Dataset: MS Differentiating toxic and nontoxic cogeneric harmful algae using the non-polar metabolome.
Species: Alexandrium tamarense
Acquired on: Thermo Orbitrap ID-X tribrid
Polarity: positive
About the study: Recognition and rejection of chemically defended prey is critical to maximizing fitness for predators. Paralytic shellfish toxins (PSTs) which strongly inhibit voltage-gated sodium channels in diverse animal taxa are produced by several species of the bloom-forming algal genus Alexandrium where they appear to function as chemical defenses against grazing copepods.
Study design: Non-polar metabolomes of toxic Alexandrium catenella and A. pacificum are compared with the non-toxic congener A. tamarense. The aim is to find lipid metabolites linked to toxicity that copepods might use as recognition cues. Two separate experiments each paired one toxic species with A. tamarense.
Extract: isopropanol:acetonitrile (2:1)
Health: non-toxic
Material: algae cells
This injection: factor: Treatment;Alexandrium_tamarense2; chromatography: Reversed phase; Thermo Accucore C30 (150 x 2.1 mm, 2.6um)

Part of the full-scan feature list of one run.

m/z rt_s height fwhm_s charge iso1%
338.342 573 8.4e5 143 1 29
1100.979 574 4.9e6 4 1 77
1293.219 574 3.4e6 3 1 96
279.159 574 1.3e6 133 - -
1333.250 574 9.7e5 3 1 93
1171.058 574 8.4e5 3 1 67
1917.803 574 6.5e5 2 1 153
1267.203 574 1.7e6 3 1 91
984.895 575 2.6e6 3 1 68
1104.989 575 1.0e6 3 1 88
968.901 575 8.4e5 4 1 76
1119.005 575 7.3e5 3 1 88
1028.958 575 4.9e6 3 1 69
1078.974 575 4.1e6 3 1 77
1042.974 575 3.2e6 3 1 82
1092.989 575 2.9e6 3 1 73
1013.851 575 2.4e6 3 1 57
963.835 575 1.7e6 4 1 81
1060.927 576 1.0e6 3 1 66
1082.969 576 6.4e5 4 1 82
464.373 576 6.1e5 145 - -
892.869 576 2.8e6 3 1 65
908.901 576 1.2e6 3 1 64
922.916 576 8.9e5 3 1 71
962.947 576 8.1e5 3 1 57
1153.010 577 6.7e5 6 - -
1105.010 577 4.9e6 4 1 75
458.420 577 9.1e5 166 - -
1175.089 577 8.8e5 4 1 83
1189.104 577 7.1e5 4 1 69
1131.026 578 5.6e6 3 1 75
1076.979 578 2.7e6 4 1 75
1050.964 578 1.2e6 4 1 65
1084.984 578 9.2e5 3 1 80
1135.981 578 8.6e5 3 1 69
1201.104 578 8.3e5 4 1 97
1011.914 578 6.6e5 3 1 43
886.838 579 2.5e6 3 1 62
1010.911 579 6.4e5 4 - -
1102.995 579 1.5e6 4 - -
1004.958 580 5.3e6 3 1 80
1018.974 580 3.7e6 4 1 71
939.835 580 2.7e6 3 1 63
978.942 580 2.0e6 3 1 64
992.958 580 1.2e6 3 1 80
913.820 580 8.9e5 3 1 65
1241.021 581 2.0e6 3 1 102
1030.974 581 1.4e6 3 1 74
965.851 581 9.3e5 3 1 61
994.916 581 9.2e5 3 1 75
1111.000 581 7.3e5 4 1 73
1044.989 581 1.0e6 4 1 76
1403.328 583 3.8e6 3 1 110
986.911 583 1.1e6 7 1 68
996.932 584 3.9e6 3 1 72
1036.927 584 1.3e6 3 1 76
1377.313 584 2.3e6 3 1 110
1133.042 585 2.4e6 4 1 80
1088.958 585 2.0e6 3 1 79
1334.271 585 1.6e6 3 1 94
1351.297 585 1.3e6 3 1 112
920.901 585 1.2e6 3 1 71
866.854 586 3.5e6 3 1 58
1105.011 586 2.2e6 3 1 74
1261.120 587 9.1e5 4 1 76
1090.989 587 7.5e5 4 1 87
988.927 588 1.7e6 4 1 62
1032.989 588 5.6e6 3 1 76
936.896 588 5.4e6 3 1 66
1047.005 588 3.9e6 3 1 71
967.866 588 3.3e6 4 1 72
1119.020 595 5.1e6 3 1 83
990.942 597 1.3e6 4 1 67
964.927 598 6.6e5 3 1 67
922.916 605 1.0e6 3 1 66
1301.166 611 9.4e5 4 1 102
1269.234 653 7.1e5 5 1 100
492.405 664 4.5e6 144 1 33
413.266 680 3.4e6 107 - -
414.270 686 9.6e5 101 - -
876.802 702 1.4e6 2 1 61
968.770 702 1.2e6 4 1 76
846.755 702 1.0e6 4 1 69
844.739 702 7.2e5 4 1 65
800.604 703 4.5e6 2 - -
922.786 703 2.2e6 2 1 68
822.755 703 1.7e6 2 1 56
868.739 703 1.6e6 2 1 64
918.755 703 1.6e6 4 1 62
896.770 703 1.5e6 4 1 60
850.786 703 1.5e6 2 1 53
894.755 703 1.4e6 4 - -
872.771 703 1.1e6 3 1 60
818.724 703 1.0e6 3 1 52
658.541 703 9.0e5 2 - -
794.724 703 8.3e5 3 1 45
890.724 703 7.0e5 3 1 62
699.596 703 6.9e5 4 1 35
849.774 703 6.8e5 2 - -
916.739 703 6.5e5 3 1 68
840.708 703 6.5e5 4 1 49
700.628 703 6.2e5 3 1 44
301.141 703 1.9e6 102 - -
770.851 703 1.1e6 6 1 12
906.826 703 8.1e5 6 1 18
974.813 703 6.9e5 6 1 28
814.620 705 5.5e6 2 1 53
801.607 705 1.9e6 2 1 31
848.771 705 1.6e6 4 - -
895.758 705 8.8e5 4 - -
786.588 705 7.1e5 3 1 59
926.745 705 6.6e5 4 - -
886.620 705 6.6e5 4 1 57
566.889 705 1.4e6 6 1 11
634.876 705 1.2e6 6 1 8
838.838 705 1.0e6 6 - -
1042.800 705 7.7e5 6 - -
226.951 706 2.4e6 6 1 3
430.914 706 2.2e6 6 1 5
498.901 706 1.5e6 7 - -
702.864 706 1.2e6 6 1 9
362.926 706 1.1e6 6 - -
800.604 714 2.9e6 4 1 58
814.619 714 2.1e6 4 1 53
